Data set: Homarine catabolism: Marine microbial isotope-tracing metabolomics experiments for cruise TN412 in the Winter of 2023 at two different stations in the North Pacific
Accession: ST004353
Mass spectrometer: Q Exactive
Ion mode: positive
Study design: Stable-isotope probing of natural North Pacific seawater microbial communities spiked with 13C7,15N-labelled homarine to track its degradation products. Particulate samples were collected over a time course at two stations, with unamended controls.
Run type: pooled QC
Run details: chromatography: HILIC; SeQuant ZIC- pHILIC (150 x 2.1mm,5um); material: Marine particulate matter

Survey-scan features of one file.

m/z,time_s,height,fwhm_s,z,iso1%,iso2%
195.003,793,4.3e4,12,-,-,-
102.128,794,3.3e4,52,-,-,-
218.955,799,3.4e4,49,-,-,-
222.023,800,4.2e4,10,-,-,-
112.051,800,4.1e4,19,-,-,-
75.056,801,2.7e5,121,-,-,-
85.077,801,8.8e4,9,-,-,-
277.140,801,6.6e4,8,-,-,-
165.071,801,6.2e4,108,-,-,-
60.058,801,5.1e4,27,-,-,-
61.040,802,3.0e5,15,-,-,-
325.043,802,7.8e4,11,-,-,-
143.011,802,3.1e4,34,-,-,-
168.029,802,4.3e4,9,-,-,-
102.034,803,7.6e4,102,-,-,-
262.151,805,4.1e4,12,-,-,-
94.546,806,4.6e4,35,-,-,-
401.061,806,4.4e4,10,-,-,-
203.956,809,5.3e4,123,-,-,-
303.178,812,8.6e4,15,-,-,-
77.039,814,3.8e4,21,-,-,-
326.884,815,5.3e4,97,-,-,-
288.924,815,3.6e4,125,-,-,-
232.141,815,6.2e4,17,-,-,-
236.897,815,3.8e4,84,-,-,-
88.076,816,2.8e5,139,1,7,-
268.893,816,6.9e4,123,-,-,-
140.021,816,5.5e4,138,-,-,-
261.156,819,3.9e4,12,-,-,-
122.007,820,3.6e5,102,-,-,-
335.074,820,1.2e5,9,-,-,-
194.941,820,3.4e4,121,-,-,-
187.144,822,4.8e4,16,-,-,-
152.055,823,1.1e5,9,-,-,-
135.029,824,3.5e4,8,-,-,-
245.969,824,3.1e4,110,-,-,-
157.011,825,4.6e4,9,-,-,-
124.044,826,2.1e5,144,-,-,-
112.062,826,4.4e4,21,-,-,-
112.051,826,4.2e4,18,-,-,-
126.041,826,3.9e4,120,-,-,-
204.942,826,3.6e4,90,-,-,-
95.050,828,1.1e5,16,-,-,-
312.041,828,9.1e4,210,-,-,-
60.058,828,5.5e4,6,-,-,-
345.916,828,3.4e4,34,-,-,-
244.935,830,1.3e5,122,-,-,-
93.022,830,7.9e4,125,-,-,-
522.203,830,7.3e4,21,-,-,-
527.158,830,3.1e4,12,-,-,-
324.059,830,3.0e4,12,-,-,-
76.076,831,7.1e4,21,-,-,-
121.068,831,6.0e4,32,-,-,-
199.042,831,4.4e4,92,-,-,-
111.067,831,3.8e4,71,-,-,-
182.032,832,6.3e4,76,-,-,-
60.058,832,4.9e4,6,-,-,-
259.148,832,4.4e4,70,-,-,-
202.922,835,1.7e5,129,-,-,-
187.945,835,5.3e4,127,-,-,-
313.000,835,4.0e4,75,-,-,-
203.053,837,3.4e5,10,1,9,-
244.079,837,4.8e4,10,-,-,-
243.033,837,4.2e4,11,-,-,-
94.546,838,5.3e4,20,-,-,-
112.051,838,3.3e4,14,-,-,-
285.093,839,4.1e4,8,-,-,-
91.543,839,3.3e4,12,-,-,-
60.058,841,5.1e4,24,-,-,-
166.065,843,2.5e5,218,1,7,-
75.056,843,2.8e5,40,-,-,-
62.982,843,1.5e5,62,-,-,-
94.546,843,5.1e4,18,-,-,-
77.039,844,3.8e4,23,-,-,-
61.040,845,3.3e5,56,-,-,-
112.051,846,4.3e4,7,-,-,-
300.905,846,3.3e4,55,-,-,-
136.950,847,5.9e4,124,-,-,-
142.055,847,4.2e4,77,-,-,-
195.975,849,1.0e5,122,-,-,-
101.985,849,4.2e4,145,-,-,-
228.934,849,3.4e4,30,-,-,-
297.049,849,3.0e4,14,-,-,-
124.087,851,1.5e5,32,-,-,-
165.067,852,1.9e5,120,-,-,-
180.045,852,1.4e5,82,-,-,-
137.984,852,1.3e5,85,-,-,-
219.990,852,8.2e4,117,-,-,-
163.033,852,4.8e4,63,-,-,-
122.970,852,4.5e4,71,-,-,-
221.024,852,4.2e4,42,-,-,-
261.946,853,7.4e4,110,-,-,-
183.029,853,5.5e4,126,-,-,-
95.050,854,1.2e5,34,-,-,-
143.049,855,1.5e5,174,-,-,-
197.009,855,1.4e5,121,-,-,-
96.081,855,5.7e4,14,-,-,-
198.008,855,3.3e4,39,-,-,-
157.029,856,7.1e4,122,-,-,-
123.007,856,6.0e4,131,-,-,-
239.022,856,3.3e4,50,-,-,-
201.123,857,3.5e4,30,-,-,-
84.012,857,1.1e5,181,-,-,-
179.997,857,3.5e4,50,-,-,-
124.037,859,4.2e4,40,-,-,-
171.960,859,4.1e4,25,-,-,-
403.135,859,3.3e4,12,-,-,-
243.027,859,3.1e4,7,-,-,-
125.045,860,4.4e4,180,-,-,-
231.983,860,3.7e4,15,-,-,-
131.118,860,3.3e4,168,-,-,-
223.987,861,6.1e4,41,-,-,-
99.532,862,5.3e4,17,-,-,-
162.929,863,1.7e5,130,-,-,-
284.927,863,9.1e4,121,-,-,-
118.035,863,5.3e4,135,-,-,-
60.058,863,4.2e4,13,-,-,-
239.985,863,3.1e4,66,-,-,-
236.953,864,5.6e4,121,-,-,-
114.956,864,4.3e4,46,-,-,-
245.936,865,3.3e4,96,-,-,-
96.081,866,5.2e4,41,-,-,-
120.973,867,2.5e5,56,-,-,-
95.050,867,1.3e5,5,-,-,-
239.964,867,3.7e4,43,-,-,-
181.031,869,1.8e5,133,-,-,-
220.920,869,1.6e5,123,-,-,-
96.958,870,1.5e5,194,-,-,-
684.256,870,3.3e4,30,-,-,-
95.050,870,1.1e5,10,-,-,-
302.925,870,4.7e4,57,-,-,-
124.004,872,5.7e4,95,-,-,-
61.040,874,3.2e5,7,-,-,-
83.015,874,8.3e4,219,-,-,-
143.030,874,4.0e4,59,-,-,-
112.051,875,3.1e4,10,-,-,-
122.007,877,3.2e5,25,-,-,-
94.546,877,5.2e4,33,-,-,-
154.948,878,8.6e4,123,-,-,-
112.062,878,5.7e4,9,-,-,-
83.061,879,3.3e5,7,-,-,-
61.040,881,3.3e5,47,-,-,-
75.056,881,2.7e5,12,-,-,-
95.050,881,1.3e5,14,-,-,-
260.912,881,1.1e5,122,-,-,-
225.021,881,5.6e4,53,-,-,-
175.144,881,5.4e4,16,-,-,-
98.072,882,1.9e5,7,-,-,-
140.004,882,5.6e4,45,-,-,-
212.938,882,3.8e4,50,-,-,-
112.051,883,3.1e4,5,-,-,-
130.933,884,4.5e4,73,-,-,-
253.965,884,4.1e4,90,-,-,-
112.087,884,3.7e4,48,-,-,-
178.963,885,6.7e4,123,-,-,-
158.015,885,5.4e4,41,-,-,-
60.058,885,4.7e4,15,-,-,-
350.899,885,4.0e4,24,-,-,-
318.112,885,4.0e4,45,-,-,-
173.993,885,3.8e4,100,-,-,-
238.988,885,3.6e4,54,-,-,-
269.011,886,3.1e4,69,-,-,-
155.982,887,1.5e5,131,-,-,-
142.052,887,1.2e5,219,-,-,-
77.039,887,4.0e4,12,-,-,-
222.953,888,5.8e4,119,-,-,-
104.107,889,1.1e5,24,-,-,-
98.995,889,4.0e4,40,-,-,-
237.987,890,7.8e4,88,-,-,-
303.959,890,3.1e4,34,-,-,-
124.004,892,4.9e4,4,-,-,-
168.044,892,3.9e4,8,-,-,-
223.945,894,1.1e5,3,-,-,-
222.911,894,9.2e4,5,-,-,-
240.957,894,4.9e4,4,-,-,-
240.908,894,3.2e4,5,-,-,-
142.939,895,2.2e5,6,-,-,-
224.979,895,2.1e5,5,-,-,-
262.888,895,1.4e5,5,-,-,-
164.921,895,1.2e5,5,-,-,-
297.897,895,5.7e4,6,-,-,-
322.947,895,5.3e4,4,-,-,-
112.051,895,3.5e4,29,-,-,-
282.030,895,3.4e4,9,-,-,-
470.882,896,1.3e5,37,-,-,-
475.837,896,6.3e4,3,-,-,-
257.933,896,6.2e4,4,-,-,-
284.295,897,5.9e4,44,-,-,-
98.072,898,1.9e5,25,-,-,-
251.991,898,1.7e5,54,-,-,-
136.062,898,5.2e4,36,-,-,-
77.039,898,5.1e4,20,-,-,-
82.538,898,1.4e5,46,-,-,-
179.010,899,5.4e4,18,-,-,-
103.051,899,3.9e4,30,-,-,-
97.089,899,3.7e4,16,-,-,-
219.978,899,3.1e4,20,-,-,-
482.966,900,1.2e5,20,-,-,-
252.965,900,1.1e5,15,-,-,-
333.969,900,1.0e5,24,-,-,-
880.489,900,1.0e5,11,-,-,-
826.885,900,7.8e4,11,-,-,-
367.959,900,7.6e4,17,-,-,-
254.973,900,3.9e4,22,-,-,-
599.955,900,3.5e4,17,-,-,-
826.984,900,3.3e4,9,-,-,-
261.037,900,3.3e4,14,-,-,-
714.949,900,3.2e4,16,-,-,-
695.914,901,3.5e5,16,1,19,43
481.904,901,2.9e5,16,-,-,-
365.011,901,2.4e5,12,-,-,-
650.501,901,2.3e5,11,1,59,29
575.977,901,2.2e5,11,-,-,-
460.983,901,2.1e5,10,-,-,-
765.495,901,1.9e5,11,-,-,-
368.943,901,1.9e5,18,-,-,-
596.898,901,1.8e5,16,-,-,-
810.908,901,1.5e5,15,1,27,51
278.961,901,1.5e5,23,-,-,-
232.991,901,1.5e5,16,-,-,-
711.892,901,1.4e5,16,-,-,-
535.507,901,1.4e5,7,1,47,-
235.951,901,1.3e5,25,-,-,-
367.971,901,1.3e5,23,-,-,-
249.020,901,9.4e4,16,-,-,-
345.989,901,9.1e4,7,-,-,-
364.014,901,7.3e4,10,-,-,-
251.985,901,6.4e4,39,-,-,-
483.900,901,6.0e4,9,-,-,-
765.994,901,4.6e4,12,-,-,-
579.871,901,4.5e4,4,-,-,-
713.888,901,4.3e4,17,-,-,-
251.916,901,4.3e4,14,-,-,-
596.998,901,4.3e4,10,-,-,-
296.972,901,4.2e4,22,-,-,-
462.979,901,3.7e4,13,-,-,-
231.994,901,3.4e4,11,-,-,-
407.936,902,7.4e4,17,-,-,-
94.546,902,7.0e4,17,-,-,-
708.497,902,6.1e4,11,1,69,-
690.971,902,5.8e4,11,-,-,-
711.992,902,5.7e4,4,-,-,-
120.957,902,5.6e4,21,-,-,-
766.993,902,5.6e4,6,2,105,-
577.974,902,4.9e4,12,-,-,-
823.491,902,4.5e4,10,1,82,-
464.877,902,4.2e4,16,-,-,-
469.919,902,3.8e4,17,-,-,-
699.908,902,3.3e4,15,-,-,-
593.504,902,3.2e4,9,-,-,-
82.538,903,1.8e5,21,-,-,-
317.991,903,1.5e5,25,-,-,-
712.953,903,1.0e5,17,-,-,-
195.959,903,9.7e4,29,-,-,-
250.026,903,8.8e4,14,-,-,-
111.040,903,8.1e4,93,-,-,-
95.044,903,7.6e4,112,-,-,-
310.953,903,6.8e4,17,-,-,-
161.971,903,6.3e4,28,-,-,-
652.978,903,5.6e4,8,-,-,-
827.946,903,5.4e4,18,-,-,-
307.083,903,4.1e4,16,-,-,-
494.869,903,3.6e4,36,-,-,-
651.001,903,3.5e4,9,1,66,-
484.961,903,3.0e4,13,-,-,-
766.493,904,1.4e5,10,-,-,-
184.073,904,9.5e4,27,-,-,-
881.487,904,8.1e4,11,1,48,-
134.027,904,7.7e4,15,-,-,-
134.025,904,7.5e4,14,-,-,-
448.899,904,7.0e4,16,-,-,-
294.938,904,5.8e4,20,-,-,-
90.526,904,5.5e4,23,-,-,-
370.939,904,5.4e4,18,-,-,-
319.988,905,3.4e4,22,-,-,-
83.038,905,3.2e4,36,-,-,-
177.948,906,1.3e5,27,-,-,-
102.034,906,9.4e4,27,-,-,-
91.543,906,4.0e4,12,-,-,-
597.959,907,1.2e5,20,-,-,-
277.966,907,9.5e4,23,-,-,-
179.981,907,9.3e4,27,-,-,-
241.004,907,6.9e4,28,-,-,-
598.894,907,6.0e4,14,-,-,-
368.905,907,4.8e4,16,-,-,-
710.475,907,4.3e4,16,-,-,-
143.107,907,3.4e4,33,-,-,-
294.975,907,1.8e5,22,-,-,-
236.985,907,1.7e5,30,-,-,-
293.991,907,6.0e4,19,-,-,-
269.926,907,4.7e4,19,-,-,-
220.971,907,3.7e4,29,-,-,-
94.546,908,6.5e4,15,-,-,-
216.095,908,6.1e4,75,-,-,-
369.943,908,3.1e4,16,-,-,-
245.025,909,1.1e5,32,-,-,-
767.971,909,3.3e4,18,-,-,-
295.976,910,3.2e4,9,-,-,-
135.102,911,6.2e4,169,-,-,-
123.056,911,3.3e4,31,-,-,-
223.977,912,1.7e5,68,-,-,-
292.014,912,1.0e5,44,-,-,-
96.081,912,6.7e4,60,-,-,-
125.038,913,3.1e5,8,-,-,-
223.005,913,8.4e4,30,-,-,-
222.009,913,6.5e4,30,-,-,-
825.468,916,3.6e4,12,-,-,-
105.045,916,3.3e4,52,-,-,-
104.071,917,2.4e5,6,-,-,-
95.050,917,1.5e5,25,-,-,-
62.061,918,2.1e5,13,-,-,-
257.267,918,4.0e4,33,-,-,-
260.001,919,3.5e5,32,-,-,-
246.021,919,1.4e5,30,-,-,-
472.878,919,4.6e4,26,-,-,-
164.128,919,4.3e4,34,-,-,-
94.546,920,5.9e4,14,-,-,-
139.988,920,3.9e4,35,-,-,-
95.050,920,1.3e5,17,-,-,-
161.096,920,4.8e4,208,-,-,-
700.870,922,5.1e4,12,-,-,-
60.058,923,5.4e4,37,-,-,-
220.133,923,4.5e4,68,-,-,-
94.546,923,4.4e4,9,-,-,-
601.853,924,4.5e4,10,-,-,-
486.859,924,3.8e4,37,-,-,-
112.051,924,3.5e4,9,-,-,-
234.185,924,3.2e4,61,-,-,-
124.087,925,1.7e5,126,-,-,-
125.082,925,6.3e4,94,-,-,-
585.875,925,5.9e4,17,-,-,-
60.058,926,4.9e4,13,-,-,-
475.837,927,5.1e4,18,-,-,-
257.933,928,4.8e4,25,-,-,-
269.035,929,8.2e4,293,-,-,-
420.901,929,3.3e4,19,-,-,-
371.865,929,3.1e4,19,-,-,-
262.888,930,1.5e5,18,-,-,-
396.914,930,9.2e4,16,-,-,-
401.870,930,6.3e4,18,-,-,-
281.920,930,6.3e4,26,-,-,-
312.041,930,5.0e4,22,-,-,-
115.095,930,5.0e4,47,-,-,-
299.931,930,3.6e4,27,-,-,-
382.838,930,3.6e4,21,-,-,-
62.061,931,3.5e5,108,-,-,-
98.072,931,3.0e5,42,1,5,-
142.939,931,2.2e5,36,-,-,-
273.948,932,3.8e4,15,-,-,-
338.924,932,3.0e4,21,-,-,-
272.970,933,9.1e4,289,-,-,-
480.792,933,3.6e4,10,-,-,-
94.547,933,3.2e4,6,-,-,-
92.037,934,3.3e5,34,-,-,-
297.898,934,5.3e4,23,-,-,-
195.025,935,1.1e5,13,1,14,23
322.947,935,6.1e4,21,-,-,-
268.993,935,3.5e4,12,-,-,-
126.041,936,4.1e4,129,-,-,-
217.007,937,4.5e4,14,-,-,-
95.050,938,1.3e5,9,-,-,-
201.963,938,3.6e4,28,-,-,-
325.884,940,3.0e4,26,-,-,-
203.150,941,7.9e4,20,-,-,-
123.067,941,4.4e4,66,-,-,-
199.930,941,3.6e4,29,-,-,-
112.062,943,8.7e4,15,-,-,-
226.977,943,4.0e4,31,-,-,-
224.979,945,2.1e5,58,-,-,-
240.957,945,8.0e4,47,-,-,-
94.546,945,6.0e4,22,-,-,-
303.902,945,6.0e4,31,1,26,-
282.970,945,5.3e4,52,-,-,-
112.051,945,4.2e4,34,-,-,-
95.050,947,1.0e5,7,-,-,-
241.943,947,4.0e4,47,-,-,-
102.034,948,7.8e4,112,-,-,-
204.913,948,3.3e4,21,-,-,-
164.921,949,1.3e5,49,-,-,-
225.980,949,4.5e4,18,-,-,-
298.947,949,3.7e4,47,-,-,-
88.076,950,2.6e5,82,-,-,-
239.923,950,4.6e4,46,-,-,-
75.056,952,3.2e5,95,-,-,-
258.955,952,3.8e4,33,-,-,-
215.089,952,3.3e4,10,-,-,-
223.945,953,1.4e5,50,-,-,-
257.921,953,5.5e4,43,-,-,-
240.909,953,4.3e4,27,-,-,-
198.896,953,3.5e4,30,-,-,-
94.546,954,4.8e4,8,-,-,-
60.058,954,4.6e4,24,-,-,-
140.021,957,7.3e4,70,-,-,-
94.546,957,4.8e4,5,-,-,-
112.087,958,3.9e4,32,-,-,-
299.981,962,3.0e4,19,-,-,-
128.954,965,2.6e5,21,-,-,-
166.065,965,2.6e5,66,-,-,-
74.061,965,1.6e5,14,-,-,-
137.984,965,1.1e5,11,-,-,-
